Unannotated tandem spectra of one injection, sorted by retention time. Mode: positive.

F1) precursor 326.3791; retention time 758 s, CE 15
```
- 122.925 | 19.8
- 149.125 | 55.1
- 174.120 | 46.6
- 184.093 | 26.8
- 184.202 | 21.2
- 186.219 | 31.1
- 199.058 | 25.4
- 200.839 | 31.1
- 244.150 | 32.5
- 278.214 | 32.5
- 287.013 | 33.9
- 292.123 | 39.6
- 326.380 | 100.0
```

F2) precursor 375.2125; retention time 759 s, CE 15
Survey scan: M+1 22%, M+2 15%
```
- 161.039 | 88.2
- 202.884 | 64.7
- 267.991 | 41.2
- 294.226 | 100.0
- 303.159 | 47.1
- 354.986 | 47.1
- 357.364 | 55.9
- 360.311 | 55.9
- 375.214 | 82.4
```

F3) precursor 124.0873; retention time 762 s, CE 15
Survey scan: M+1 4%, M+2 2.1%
```
- 102.431 | 31.2
- 104.337 | 17.4
- 106.491 | 25.6
- 107.185 | 17.4
- 107.652 | 38.4
- 108.737 | 25.6
- 108.755 | 35.8
- 110.572 | 19.4
- 111.274 | 18.6
- 114.567 | 22.1
- 115.993 | 47.7
- 116.017 | 32.6
- 116.611 | 17.4
- 121.825 | 38.4
- 124.089 | 100.0
```

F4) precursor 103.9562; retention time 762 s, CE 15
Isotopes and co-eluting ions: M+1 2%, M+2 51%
```
- 101.174 | 100.0
```

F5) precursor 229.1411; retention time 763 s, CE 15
```
- 111.025 | 27.8
- 134.094 | 43.3
- 138.091 | 27.8
- 148.112 | 31.3
- 151.073 | 50.4
- 156.068 | 27.8
- 158.092 | 38.2
- 160.093 | 57.3
- 160.113 | 26.1
- 171.092 | 27.8
- 173.123 | 41.7
- 174.079 | 34.8
- 191.155 | 71.2
- 198.103 | 64.3
- 200.113 | 53.9
- 229.138 | 100.0
- 229.144 | 33.6
```

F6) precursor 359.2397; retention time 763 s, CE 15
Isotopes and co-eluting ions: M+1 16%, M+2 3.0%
```
- 206.786 | 5.1
- 223.850 | 5.4
- 228.757 | 6.9
- 231.114 | 5.7
- 276.206 | 7.7
- 313.198 | 8.2
- 317.189 | 4.4
- 345.186 | 4.9
- 359.238 | 100.0
```

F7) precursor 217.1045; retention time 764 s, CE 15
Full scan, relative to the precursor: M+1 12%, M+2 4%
```
- 106.064 | 70.7
- 130.064 | 29.3
- 133.088 | 24.1
- 134.107 | 100.0
- 136.104 | 31.0
- 142.153 | 48.3
- 143.073 | 32.8
- 145.079 | 68.9
- 151.033 | 34.0
- 160.087 | 37.9
- 189.053 | 24.1
- 189.108 | 31.0
- 200.216 | 44.8
- 202.922 | 37.9
```

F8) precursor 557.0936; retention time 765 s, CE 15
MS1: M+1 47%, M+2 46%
```
- 120.836 | 11.2
- 153.847 | 11.5
- 180.117 | 10.9
- 240.085 | 10.4
- 250.022 | 12.6
- 336.279 | 13.2
- 391.362 | 11.2
- 416.011 | 10.4
- 425.138 | 14.8
- 436.973 | 13.4
- 445.845 | 20.4
- 458.793 | 12.9
- 464.245 | 11.2
- 482.060 | 18.2
- 511.331 | 14.0
- 517.937 | 18.8
- 557.088 | 100.0
- 557.097 | 92.4
```

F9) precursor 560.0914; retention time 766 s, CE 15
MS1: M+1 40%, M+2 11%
```
- 122.925 | 23.4
- 122.931 | 21.1
- 138.130 | 11.7
- 207.962 | 10.6
- 224.030 | 11.1
- 330.115 | 10.6
- 357.144 | 29.1
- 358.145 | 12.3
- 364.194 | 12.3
- 381.130 | 11.7
- 415.213 | 11.7
- 420.875 | 17.6
- 451.275 | 18.8
- 467.341 | 12.3
- 471.787 | 17.0
- 473.156 | 11.7
- 528.362 | 10.6
- 560.092 | 100.0
```

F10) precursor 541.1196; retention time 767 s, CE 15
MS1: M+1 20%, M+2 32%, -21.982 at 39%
```
- 174.940 | 12.7
- 239.012 | 7.7
- 255.003 | 6.7
- 255.986 | 11.7
- 275.014 | 6.7
- 284.044 | 8.0
- 285.041 | 9.3
- 372.309 | 14.7
- 433.362 | 14.3
- 436.163 | 6.3
- 436.229 | 19.0
- 440.807 | 10.7
- 457.832 | 11.7
- 489.577 | 8.3
- 541.119 | 100.0
```

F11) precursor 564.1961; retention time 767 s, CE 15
```
- 105.087 | 43.1
- 192.908 | 53.0
- 218.075 | 100.0
- 258.894 | 74.4
- 282.275 | 34.9
- 357.147 | 37.2
- 367.805 | 34.9
- 384.093 | 72.1
- 390.960 | 60.4
- 435.185 | 53.5
- 440.814 | 46.5
- 498.245 | 32.6
- 564.204 | 58.2
```

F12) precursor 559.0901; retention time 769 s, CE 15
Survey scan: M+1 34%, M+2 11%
```
- 125.050 | 23.9
- 195.222 | 28.9
- 235.738 | 25.3
- 258.904 | 25.3
- 270.128 | 26.0
- 280.309 | 48.6
- 323.753 | 39.4
- 372.156 | 26.0
- 396.959 | 27.5
- 408.095 | 100.0
- 440.375 | 26.0
- 460.903 | 28.2
- 480.734 | 36.6
- 494.553 | 24.6
- 503.607 | 33.1
- 518.619 | 24.6
- 530.899 | 24.6
- 559.094 | 53.3
```

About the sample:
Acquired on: Waters SYNAPT G2-S
